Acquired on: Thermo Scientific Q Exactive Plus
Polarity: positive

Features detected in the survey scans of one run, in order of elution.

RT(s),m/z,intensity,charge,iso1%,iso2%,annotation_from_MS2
149,215.1394,8.8e6,-,-,-,Valylproline; C10H18N2O3 [M+H]+
155,166.0864,1.7e8,-,-,-,
155,120.0808,8.5e7,-,-,-,
157,100.0758,2.0e7,1,5,-,
161,166.0864,3.4e8,1,10,-,C9H12NO2+
161,103.0543,1.1e7,1,9,-,
162,120.0809,1.7e8,1,8,-,
193,189.1237,8.2e6,1,9,1,
201,247.1293,5.4e6,1,10,1,
202,261.1450,6.8e6,1,11,1,C11H21N2O5+
203,195.1230,1.1e7,1,8,1,
204,240.1810,8.3e6,1,10,1,
204,220.1185,7.8e6,1,10,1,
207,114.0915,1.0e7,-,-,-,
218,114.0915,1.3e7,-,-,-,
222,189.1237,7.0e6,1,8,1,
229,247.1292,7.7e6,1,10,2,
233,208.0609,5.1e6,1,11,-,C10H10NO4+
236,279.1344,7.6e6,1,15,1,
237,167.0454,7.1e6,1,7,1,C7H7N2O3+
256,114.0915,2.6e7,-,-,-,
259,298.1864,4.3e6,1,12,2,C12H28NO7+
264,231.1707,4.2e6,1,10,-,
268,284.2072,2.3e7,1,13,1,
269,239.1493,3.7e7,1,11,1,C10H23O6+
269,256.1758,1.3e7,1,11,1,C10H22O6 [M+NH4]+
271,205.0975,1.2e8,1,12,1,
271,188.0708,7.6e7,1,12,-,
271,409.1874,5.3e6,1,22,3,
272,253.1286,4.2e6,1,11,-,
273,114.0915,3.2e7,1,6,-,
273,298.1865,6.9e6,1,12,2,
274,229.1551,5.1e7,1,12,1,
288,114.0915,3.7e7,-,-,-,
297,314.1814,4.9e6,1,13,-,
302,114.0915,4.6e7,-,-,-,
302,328.2334,1.7e7,1,14,2,
302,300.2021,4.3e7,1,13,2,C12H26O7 [M+NH4]+
302,283.1755,2.5e7,1,12,2,
308,247.1444,2.9e7,1,15,1,
308,314.1812,7.1e6,1,13,2,
308,342.2125,5.7e6,1,16,2,
311,114.0915,5.2e7,1,7,-,
322,130.1591,1.3e7,1,8,-,
325,329.1345,2.5e7,1,15,2,C14H21N2O7+
329,344.2282,5.5e7,1,15,2,
329,327.2017,1.4e7,1,15,2,
329,372.2595,1.1e7,1,18,2,
331,219.1132,7.3e6,1,12,-,
331,407.2391,5.6e6,1,18,3,
335,263.1393,6.5e6,1,15,1,
336,358.2074,7.9e6,1,15,8,
336,270.1499,6.7e6,1,13,-,
342,231.1132,8.7e6,1,16,1,Tetrahydroharman-3-carboxylic acid; C13H14N2O2 [M+H]+
352,388.2543,5.1e7,1,18,3,
352,371.2279,1.0e7,1,17,2,
352,416.2856,6.3e6,1,19,3,
355,377.1458,4.2e6,1,18,2,
356,114.0914,2.0e7,-,-,-,
358,402.2335,7.4e6,1,17,-,
360,269.1750,7.7e6,1,17,1,
364,328.1969,4.0e6,1,14,2,
372,432.2806,4.8e7,1,20,3,
372,415.2540,9.1e6,1,19,4,
372,460.3118,4.8e6,1,22,4,
379,446.2599,7.1e6,1,20,4,
389,476.3067,4.5e7,1,22,4,
389,459.2802,8.4e6,1,22,4,
389,490.2860,6.1e6,1,23,-,
389,504.3378,4.2e6,1,24,5,
390,372.2231,5.1e6,1,15,-,
393,114.0915,1.6e7,-,-,-,
393,287.1142,6.4e6,1,15,2,
398,114.0914,1.6e7,-,-,-,
405,520.3328,3.9e7,1,25,5,
405,503.3063,6.6e6,1,25,5,
406,534.3120,5.7e6,1,23,5,
411,114.0914,1.5e7,-,-,-,
411,416.2493,4.8e6,1,19,3,
420,564.3591,3.2e7,1,27,6,dodecaethylene glycol; C24H50O13 [M+NH4]+
420,547.3323,6.5e6,1,26,6,
427,114.0914,1.4e7,-,-,-,
427,578.3385,5.0e6,1,26,6,
431,460.2753,3.9e6,1,20,4,
433,296.1832,5.3e6,2,30,-,
433,591.3587,4.0e6,1,29,7,
434,608.3851,2.7e7,1,29,7,
435,622.3646,4.3e6,1,28,6,
445,318.1963,1.1e7,2,31,-,
446,335.2227,1.9e7,2,31,-,
446,652.4112,1.7e7,1,31,7,
446,326.7095,1.2e7,2,33,-,
450,114.0915,1.4e7,-,-,-,
455,114.0914,1.3e7,-,-,-,
457,357.2358,3.2e7,2,34,-,
457,348.7227,2.0e7,2,34,-,
457,340.2095,1.4e7,2,33,-,
457,696.4374,1.1e7,1,33,8,
460,114.0914,1.3e7,-,-,-,
464,364.2255,4.9e6,2,33,-,
467,379.2489,3.5e7,2,37,-,
467,370.7358,2.1e7,2,36,-,
467,362.2224,1.4e7,2,33,-,
467,740.4635,7.1e6,1,35,9,
474,114.0914,1.3e7,-,-,-,
475,386.2386,6.3e6,2,37,-,
477,401.2618,4.2e7,2,39,-,
477,392.7485,2.4e7,2,38,-,
477,384.2354,1.4e7,2,36,-,
477,784.4894,5.0e6,1,37,10,
484,408.2516,7.0e6,2,37,-,
484,360.1654,4.1e6,1,17,2,
486,423.2748,4.0e7,2,41,-,
486,414.7616,2.2e7,2,41,-,
486,406.2484,1.3e7,2,39,-,
490,114.0914,1.2e7,-,-,-,
494,430.2648,6.9e6,2,39,-,
495,445.2882,3.6e7,2,42,-,
495,436.7751,2.0e7,2,43,-,
495,428.2619,1.1e7,2,43,-,
498,114.0914,1.2e7,-,-,-,
501,114.0914,1.2e7,-,-,-,
502,452.2777,7.3e6,2,42,-,
503,467.3012,3.6e7,2,46,-,
503,458.7880,1.9e7,2,43,-,
503,450.2748,1.1e7,2,43,-,
503,404.1916,5.7e6,1,19,3,
510,474.2909,6.7e6,2,45,-,
510,480.8009,1.7e7,2,47,-,
510,114.0913,1.2e7,-,-,-,
510,472.2877,9.3e6,2,47,-,
511,489.3141,3.2e7,2,49,-,
512,98.9841,6.0e6,-,-,-,
512,218.2116,4.5e6,1,12,-,
514,114.0913,1.2e7,-,-,-,
515,183.0781,7.8e7,1,7,1,
515,155.0468,8.7e6,1,4,-,
517,496.3039,6.4e6,2,49,-,
518,511.3271,3.1e7,2,52,-,
518,502.8139,1.7e7,2,51,-,
518,494.3007,9.6e6,2,51,-,
518,448.2176,8.4e6,1,22,4,
520,393.2463,4.2e6,2,37,-,
523,114.0914,1.1e7,-,-,-,
525,518.3170,6.4e6,2,48,-,
526,533.3404,2.8e7,2,53,-,
526,524.8273,1.4e7,2,49,-,
526,516.3141,7.8e6,2,52,-,
529,415.2595,4.3e6,2,40,-,
532,555.3535,2.9e7,2,54,-,
532,546.8400,1.3e7,2,51,-,
532,492.2437,8.6e6,1,25,5,
532,538.3267,7.8e6,2,53,-,
532,540.3299,6.1e6,2,55,-,
536,114.0914,1.1e7,-,-,-,
537,267.1227,7.4e6,1,16,1,
538,437.2726,5.0e6,2,44,-,
539,577.3666,2.6e7,2,56,-,
539,568.8534,9.2e6,2,56,-,
539,562.3433,6.1e6,2,52,-,
539,560.3402,5.4e6,2,56,-,
543,536.2698,7.1e6,1,26,5,
544,599.3796,2.0e7,2,59,-,
544,590.8664,8.0e6,2,59,-,
544,584.3563,5.1e6,2,52,-,
544,405.5979,4.9e6,3,59,-,
544,582.3532,4.7e6,2,57,-,
545,459.2857,4.2e6,2,43,-,
548,114.0914,1.0e7,-,-,-,
549,321.1811,6.3e6,1,19,2,
550,621.3928,1.4e7,2,59,-,
550,420.2732,7.9e6,3,61,-,
550,612.8797,6.2e6,2,63,-,
550,408.9224,4.2e6,3,57,-,
551,606.3693,4.1e6,2,61,-,
554,580.2964,6.4e6,1,28,6,
556,434.9489,1.3e7,3,66,-,
556,643.4060,8.6e6,2,64,-,
556,429.2734,5.0e6,3,63,-,
556,423.5978,5.0e6,3,65,-,
556,634.8927,4.1e6,2,59,-,
560,449.6239,1.6e7,3,66,-,
560,438.2729,6.8e6,3,66,-,
560,665.4185,6.4e6,2,71,-,
560,443.9484,6.2e6,3,62,-,
560,432.5975,4.1e6,3,74,-,
564,624.3224,5.8e6,1,30,7,
566,464.2994,1.5e7,3,69,-,
566,452.9485,6.9e6,3,65,-,
566,458.6239,6.5e6,3,64,-,
566,687.4319,4.9e6,2,65,-,
566,447.2730,4.4e6,3,69,-,
567,454.2838,4.1e6,3,62,-,
567,525.3245,4.1e6,2,53,-,
569,593.3330,2.6e7,1,38,-,
570,114.0913,1.1e7,-,-,-,
571,595.3484,1.7e8,1,38,8,
571,478.9747,1.9e7,3,75,-,
571,467.6237,9.1e6,3,67,-,
571,473.2992,8.9e6,3,66,-,
571,461.9483,6.6e6,3,72,-,
571,709.4446,4.9e6,2,71,-,
572,468.9593,5.3e6,3,68,-,
572,668.3485,5.3e6,1,34,9,C30H54NO15+
575,493.6502,1.4e7,3,74,-,
575,482.2993,6.5e6,3,76,-,
575,487.9747,6.4e6,3,72,-,
575,476.6239,5.0e6,3,74,-,
576,483.6347,3.9e6,3,73,-,
578,114.0913,1.0e7,-,-,-,
580,508.3253,1.4e7,3,75,-,
580,496.9744,7.0e6,3,76,-,
580,502.6498,6.8e6,3,73,-,
580,491.2990,5.4e6,3,67,-,
581,712.3745,4.0e6,1,38,9,C32H58NO16+
581,498.3099,4.1e6,3,72,-,
584,523.0008,1.3e7,3,75,-,
584,114.0913,1.0e7,-,-,-,
584,511.6499,6.5e6,3,77,-,
584,517.3253,6.2e6,3,78,-,
584,505.9745,4.9e6,3,74,-,
585,512.9854,4.0e6,3,74,-,
588,537.6763,1.2e7,3,79,-,
588,526.3255,5.9e6,3,78,-,
588,532.0009,5.9e6,3,71,-,
588,520.6500,4.2e6,3,81,-,
590,527.6607,4.0e6,3,71,-,
592,552.3514,1.2e7,3,84,-,
592,546.6760,5.1e6,3,77,-,
592,541.0006,5.0e6,3,83,-,
596,567.0270,1.3e7,3,85,-,
596,561.3515,5.1e6,3,82,-,
596,555.6762,5.1e6,3,83,-,
600,581.7025,1.2e7,3,92,-,
600,576.0270,4.7e6,3,84,-,
600,570.3516,4.3e6,3,86,-,
603,596.3780,9.6e6,3,89,-,
603,590.7026,3.8e6,3,87,-,
606,114.0914,9.9e6,-,-,-,
607,611.0536,8.1e6,3,85,-,
607,453.2571,5.7e6,2,47,-,
608,373.2740,7.0e6,1,26,4,
610,625.7290,5.9e6,3,94,-,
610,473.8054,5.3e6,2,49,-,
610,474.0561,4.7e6,-,-,-,
613,475.2701,6.6e6,2,43,-,
614,484.8118,6.1e6,2,56,-,
614,485.0626,5.6e6,-,-,-,
614,640.4043,4.4e6,3,93,-,
617,496.0691,5.7e6,-,-,-,
617,495.8183,5.6e6,2,56,-,
618,497.2831,6.5e6,2,48,-,
619,507.0755,6.7e6,-,-,-,
620,506.8248,6.8e6,2,55,-,
622,518.0820,6.7e6,-,-,-,
622,517.8313,6.6e6,2,64,-,
623,519.2960,5.8e6,2,52,-,
626,528.8376,6.4e6,2,62,-,
626,529.0884,6.3e6,-,-,-,
626,114.0913,9.2e6,-,-,-,
628,540.0950,7.7e6,-,-,-,
628,539.8441,7.0e6,2,68,-,
629,541.3091,5.6e6,2,54,-,
631,551.1012,7.3e6,-,-,-,
631,550.8504,6.6e6,2,71,-,
633,307.2017,2.3e7,1,18,2,C17H27N2O3+
633,563.3223,5.4e6,2,54,-,
634,562.1084,7.4e6,-,-,-,
634,561.8577,6.2e6,2,76,-,
634,114.0914,9.6e6,-,-,-,
634,371.2583,5.9e6,1,26,3,
635,407.2793,7.0e6,1,27,4,
636,573.1149,5.9e6,1,3,-,
636,572.8641,5.2e6,2,82,-,
638,139.1117,1.7e7,-,-,-,Isophorone; C9H14O [M+H]+
638,585.3354,4.9e6,2,59,-,
638,584.1212,6.8e6,-,-,-,
638,583.8704,5.6e6,2,71,-,
640,139.1117,2.9e7,1,10,-,
641,595.1280,5.0e6,-,-,-,
641,594.8772,4.3e6,2,81,-,
642,607.3484,4.4e6,2,57,-,
643,606.1344,4.5e6,2,38,-,
653,114.0914,9.3e6,-,-,-,
658,246.2430,1.5e7,1,14,-,C14H32NO2+
663,299.1281,7.4e6,1,20,-,
666,114.0915,9.1e6,-,-,-,
667,373.2741,5.3e7,1,26,4,
667,355.2635,2.3e7,1,26,3,
667,391.2846,1.2e7,1,25,4,C24H39O4+
667,426.3217,9.6e6,1,25,4,cholic acid; C24H40O5 [M+NH4]+
667,817.5826,7.6e6,1,56,15,C48H81O10+
672,407.2796,6.5e6,1,25,-,
677,389.2691,2.2e7,1,27,-,C24H37O4+
677,424.3062,4.8e6,1,38,-,
677,407.2798,3.9e6,1,24,-,
680,373.2744,7.2e6,1,26,-,
681,405.2642,4.5e6,1,26,-,C24H37O5+
682,501.2490,7.4e6,1,30,-,C28H37O8+
682,441.2280,4.8e6,1,26,-,C26H33O6+
685,429.1187,7.2e6,1,23,-,C22H21O9+
686,447.1293,9.7e6,1,25,-,
686,464.1558,8.2e6,1,23,-,
686,469.1112,4.1e6,1,25,-,
692,461.2539,1.6e7,1,29,-,C26H37O7+
692,443.2434,5.4e6,1,32,-,C26H35O6+
698,373.2750,2.1e7,1,26,4,
698,426.3227,5.4e6,1,25,-,cholic acid; C24H40O5 [M+NH4]+
698,391.2855,4.5e6,1,25,-,
698,355.2643,4.5e6,1,28,-,
701,461.2545,1.9e7,1,27,5,
701,478.2811,6.6e6,1,28,5,
706,114.0916,6.4e6,-,-,-,
707,389.2690,7.9e7,1,25,4,C24H37O4+
707,353.2480,5.6e7,1,26,4,C24H33O2+
707,424.3062,4.7e7,1,26,4,
707,830.5780,2.7e7,1,50,15,
707,371.2586,2.4e7,1,26,-,C24H35O3+
707,813.5515,2.0e7,1,55,16,C48H77O10+
707,335.2373,7.6e6,1,22,-,C24H31O+
707,835.5335,5.1e6,1,59,16,C48H76NaO10+
707,466.3167,4.7e6,1,30,-,
709,407.2799,3.4e7,1,25,4,
714,318.3011,7.5e6,1,19,-,
714,362.3273,6.5e6,1,21,-,C20H44NO4+
715,228.1965,9.0e6,1,14,-,
715,98.5122,5.5e6,-,-,-,
717,422.2446,5.1e6,-,-,-,C25H32N3O3+
719,274.2744,2.1e9,1,17,1,
719,296.2568,8.5e6,-,-,-,
719,158.1543,8.5e6,1,10,-,C9H20NO+
719,110.0202,7.5e6,-,-,-,
720,373.2743,1.2e7,-,-,-,
720,409.2954,4.6e6,-,-,-,
722,318.3008,3.1e8,1,20,2,
722,230.2483,2.0e8,1,14,1,
722,334.2958,5.9e6,1,21,-,C18H40NO4+
723,290.2695,6.0e7,1,17,-,C16H36NO3+
724,362.3270,3.9e7,1,21,3,
724,186.2220,2.3e7,1,13,-,C12H28N+
724,406.3534,1.0e7,1,24,-,
724,288.2539,4.8e6,-,-,-,
728,272.2588,2.3e7,1,16,-,C16H34NO2+
729,98.5122,1.5e7,-,-,-,
729,244.2640,1.0e7,1,16,-,C15H34NO+
731,110.0202,1.6e7,-,-,-,
731,357.2796,4.8e6,-,-,-,
733,288.2902,2.5e7,1,19,-,
733,373.2742,2.0e8,1,27,4,
733,355.2636,9.7e7,1,27,4,
733,817.5827,8.6e7,1,55,15,C48H81O10+
733,426.3217,8.4e7,1,28,4,
733,834.6092,5.9e7,1,59,16,C48H84NO10+
733,391.2847,2.8e7,1,26,4,cholic acid; C24H40O5 [M+H-H2O]+
733,839.5649,8.7e6,1,55,16,C48H80NaO10+
733,468.3325,5.9e6,1,30,-,
733,371.2586,4.3e6,1,23,-,C24H35O3+
733,90.8413,4.0e6,-,-,-,
735,113.9639,8.9e6,-,-,-,
737,288.2901,3.7e7,1,18,-,
738,404.2073,8.5e6,1,24,-,C22H30NO6+
738,387.1806,7.5e6,1,25,-,
740,357.2793,3.0e7,1,28,3,
741,595.3496,1.6e7,1,37,-,
743,597.3651,1.2e8,1,38,8,
744,595.1452,4.6e6,1,32,-,
744,110.0202,2.3e7,-,-,-,
746,98.5121,2.3e7,-,-,-,
746,391.2848,9.3e6,1,26,3,
749,415.2119,1.2e7,1,25,4,
749,432.2386,6.3e6,1,26,-,
751,318.3009,6.2e6,1,18,-,
752,302.3060,1.3e7,1,18,-,
754,98.5122,2.5e7,-,-,-,
754,346.3322,4.8e6,1,20,-,
755,111.0204,6.9e6,-,-,-,
755,357.2793,4.9e6,1,28,-,
757,391.2847,3.0e7,1,26,14,
757,373.2743,9.2e6,1,24,-,
757,264.1325,3.9e6,2,30,-,
759,98.5121,2.7e7,-,-,-,
760,113.9638,1.2e7,1,2,8,
761,110.0201,3.2e7,-,-,-,
761,98.5121,2.6e7,-,-,-,
761,111.0203,7.8e6,-,-,-,
761,114.0915,6.2e6,-,-,-,
762,154.9904,1.1e7,1,4,-,
762,316.3214,2.2e7,1,19,2,
763,415.2118,2.5e8,1,26,4,
763,531.2744,1.7e7,-,-,-,
763,437.1936,1.1e7,1,27,6,
763,281.1387,8.7e6,1,16,-,C15H21O5+
763,235.0694,6.9e6,2,25,-,
763,442.1717,5.7e6,2,65,-,
763,616.4635,5.5e6,1,33,8,
763,528.3744,5.2e6,1,26,4,
763,299.1493,4.4e6,1,18,-,C15H23O6+
764,432.2384,1.6e8,1,26,4,
764,846.4426,4.3e7,1,54,17,
764,851.3979,1.4e7,1,58,16,
